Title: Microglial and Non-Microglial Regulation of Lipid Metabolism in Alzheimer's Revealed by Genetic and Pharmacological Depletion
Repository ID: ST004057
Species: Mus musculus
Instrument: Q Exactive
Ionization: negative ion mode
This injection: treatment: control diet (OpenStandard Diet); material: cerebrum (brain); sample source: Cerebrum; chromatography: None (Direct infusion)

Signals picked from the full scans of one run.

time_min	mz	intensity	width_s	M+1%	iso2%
1.28	786.526	5.8e5	21	-	-
1.28	686.474	5.6e5	23	-	-
1.28	883.531	5.0e5	21	50	-
1.28	991.914	4.3e5	16	-	-
1.28	826.431	3.8e5	14	-	-
1.28	779.515	3.5e5	22	-	-
1.28	567.948	3.2e5	15	-	-
1.28	909.423	2.8e5	14	85	-
1.28	859.426	2.8e5	12	-	-
1.28	790.534	2.7e5	23	63	-
1.28	710.444	2.6e5	14	-	-
1.28	848.541	2.4e5	22	-	-
1.28	976.421	2.2e5	15	-	-
1.28	893.428	2.2e5	12	-	-
1.28	924.924	2.2e5	14	-	-
1.28	957.921	2.0e5	15	-	-
1.28	890.636	1.9e5	19	-	-
1.28	817.932	1.9e5	13	-	-
1.28	627.450	1.7e5	14	-	-
1.28	876.932	1.7e5	17	-	-
1.28	760.510	1.7e5	21	-	-
1.28	727.373	1.5e5	21	-	-
1.28	933.920	1.5e5	12	-	-
1.28	600.944	1.4e5	14	-	-
1.28	865.499	1.3e5	21	-	-
1.28	961.885	1.3e5	12	-	-
1.28	659.548	1.2e5	18	-	-
1.28	832.546	1.2e5	20	-	-
1.28	944.884	1.2e5	12	-	-
1.28	852.840	1.2e5	24	-	-
1.28	983.917	1.2e5	7	-	-
1.28	767.540	1.0e5	23	-	-
1.28	693.943	9.7e4	12	-	-
1.28	585.451	9.7e4	13	-	-
1.28	669.456	9.3e4	19	-	-
1.28	921.847	9.2e4	24	-	-
1.28	727.443	8.9e4	6	-	-
1.28	592.404	8.7e4	18	-	-
1.28	851.429	8.6e4	15	-	-
1.28	761.491	8.6e4	4	-	-
1.28	723.494	8.5e4	21	-	-
1.28	879.603	8.2e4	20	-	-
1.28	834.931	7.5e4	11	-	-
1.28	808.511	7.3e4	8	71	-
1.28	768.437	7.1e4	14	-	-
1.28	629.373	7.0e4	14	-	-
1.28	804.515	7.0e4	16	-	-
1.28	777.440	6.7e4	7	-	-
1.28	753.954	6.2e4	14	-	-
1.28	812.540	6.2e4	14	-	-
1.28	794.895	6.1e4	7	-	-
1.28	812.397	5.9e4	5	-	-
1.28	701.439	5.8e4	15	101	-
1.28	567.227	5.8e4	15	-	-
1.28	862.393	5.7e4	16	-	-
1.28	627.248	5.6e4	10	-	-
1.28	858.429	5.4e4	7	-	-
1.28	653.961	5.2e4	15	-	-
1.28	895.390	4.6e4	4	-	-
1.28	581.206	4.5e4	14	-	-
1.28	595.222	4.4e4	13	-	-
1.28	575.442	4.1e4	15	-	-
1.28	603.249	3.5e4	6	-	-
1.29	941.918	4.7e5	15	-	-
1.29	841.927	2.9e5	14	-	-
1.29	609.452	1.2e5	14	-	-
1.29	757.934	9.4e4	14	-	-
1.29	996.972	5.2e4	20	-	-
1.29	819.946	4.3e4	6	-	-
1.30	974.916	2.6e5	16	-	-
1.30	774.542	1.6e5	21	64	-
1.30	806.545	9.0e4	23	-	-
1.30	651.947	8.6e4	4	-	-
1.30	739.379	7.6e4	29	-	-
1.30	744.904	5.2e4	8	-	-
1.30	951.423	4.9e4	9	-	-
1.30	765.565	3.9e4	5	-	-
1.31	942.923	4.6e5	16	-	-
1.31	992.920	3.5e5	17	-	-
1.31	726.369	3.4e5	23	-	-
1.31	824.542	1.4e5	23	-	-
1.31	796.541	7.1e4	23	-	-
1.31	748.483	6.5e4	20	-	-
1.31	884.425	6.5e4	10	103	-
1.31	816.529	5.7e4	8	-	-
1.31	751.545	5.4e4	21	-	-
1.31	934.422	4.9e4	13	-	-
1.31	600.255	4.7e4	12	-	-
1.31	576.456	4.7e4	6	-	-
1.31	641.264	4.3e4	16	-	-
1.31	555.206	4.1e4	6	-	-
1.31	719.398	3.9e4	4	-	-
1.32	892.423	1.6e5	15	-	-
1.32	569.242	8.3e4	19	-	-
1.32	988.841	6.0e4	17	-	-
1.32	569.206	5.7e4	9	-	-
1.32	583.222	5.5e4	16	-	-
1.32	919.939	5.2e4	4	-	-
1.32	627.283	4.5e4	10	-	-
1.32	784.432	4.4e4	6	-	-
1.33	611.253	4.5e4	11	-	-
1.33	574.313	3.4e4	8	-	-
1.34	708.944	1.2e5	5	-	-
1.34	557.243	5.2e4	11	-	-
1.34	794.947	4.3e4	9	-	-
1.34	649.385	3.9e4	7	-	-
1.34	595.272	3.5e4	18	-	-
1.34	760.985	3.3e4	4	-	-
1.34	789.958	3.2e4	4	-	-
1.35	953.941	5.1e4	4	-	-
1.35	569.185	5.0e4	7	-	-
1.35	581.243	4.1e4	5	-	-
1.36	934.940	6.0e4	5	-	-
1.36	770.526	3.3e4	9	-	-
1.36	625.233	3.2e4	11	-	-
1.37	573.274	5.2e4	14	-	-
1.37	601.269	4.2e4	7	-	-
1.37	583.165	2.8e4	4	-	-
1.38	585.237	6.1e4	15	-	-
1.38	581.292	5.7e4	37	-	-
1.38	613.268	5.2e4	14	-	-
1.38	565.211	5.2e4	9	-	-
1.38	583.258	5.1e4	9	-	-
1.38	962.971	4.5e4	5	-	-
1.38	639.298	4.0e4	12	-	-
1.38	751.001	3.4e4	3	-	-
1.38	988.928	3.2e4	7	-	-
1.39	565.437	8.1e5	41	36	29
1.39	625.318	4.8e4	8	-	-
1.39	665.314	4.8e4	16	-	-
1.39	571.258	4.1e4	14	-	-
1.39	583.429	3.8e4	16	-	-
1.39	555.170	3.4e4	4	-	-
1.39	884.426	3.3e4	6	-	-
1.40	920.922	4.7e4	11	-	-
1.40	688.947	2.9e4	6	-	-
1.40	845.644	2.8e4	9	-	-
1.41	568.450	4.1e4	2	-	-
1.41	986.914	3.4e4	15	-	-
1.41	893.930	2.9e4	5	-	-
1.41	927.934	2.2e4	12	-	-
1.42	569.441	2.6e4	6	-	-
1.43	792.437	3.4e4	6	-	-
1.43	567.190	2.6e4	7	-	-
1.44	748.985	2.1e4	5	-	-
1.45	629.372	2.4e4	4	-	-
1.46	736.484	2.2e4	12	-	-
1.46	966.916	3.0e4	10	-	-
1.47	551.246	2.2e4	13	-	-
1.48	742.442	2.9e4	5	-	-
1.48	579.258	2.8e4	16	-	-
1.52	683.324	2.3e4	10	-	-
1.54	791.936	4.7e4	6	-	-
1.58	577.261	1.0e5	37	-	-
1.58	559.377	2.1e4	15	-	-
1.59	586.495	2.8e4	13	-	-
1.59	737.994	2.4e4	8	75	-
1.59	618.404	2.1e4	29	-	-
1.59	974.828	2.1e4	3	-	-
1.60	621.287	6.6e4	47	45	-
1.60	691.455	2.1e4	9	-	-
1.61	724.430	2.6e4	10	-	-
1.67	791.935	3.6e4	5	-	-
1.67	708.944	3.0e4	7	-	-
1.74	791.936	3.9e4	11	-	-
1.78	740.425	2.6e4	21	-	-
1.83	866.501	2.3e4	20	-	-
1.83	666.341	2.1e4	63	-	-
1.84	714.369	2.5e4	8	-	-
1.84	683.324	2.3e4	14	-	-
1.85	868.948	6.4e4	5	-	-
1.85	768.954	6.1e4	3	-	-
1.85	668.961	6.0e4	3	-	-
1.85	568.967	5.8e4	3	-	-
1.85	618.964	5.6e4	3	-	-
1.85	718.958	5.4e4	4	-	-
1.85	734.953	4.4e4	4	-	-
1.85	834.947	3.9e4	5	-	-
1.85	602.970	3.6e4	4	-	-
1.85	784.950	3.4e4	5	-	-
1.85	984.937	2.3e4	6	-	-
1.85	840.932	2.2e4	19	-	-
1.85	741.376	2.1e4	53	-	-
1.85	593.951	2.1e4	18	-	-
1.86	738.501	4.1e4	4	60	-
1.86	748.522	3.2e4	19	-	-
1.86	795.441	3.1e4	48	-	-
1.86	737.994	2.7e4	10	-	-
1.86	603.249	2.5e4	57	-	-
1.86	646.436	2.2e4	56	-	-
1.87	597.427	2.1e5	6	37	35
1.87	593.284	2.5e4	111	-	-
1.87	883.923	2.1e4	16	-	-
1.88	761.491	2.5e4	8	-	-
1.88	754.572	2.4e4	9	-	-
1.88	900.923	2.3e4	9	-	-
1.92	593.234	3.7e4	108	-	-
1.95	791.936	3.6e4	8	-	-
1.96	822.541	2.1e4	24	-	-
2.00	924.928	2.8e4	9	-	-
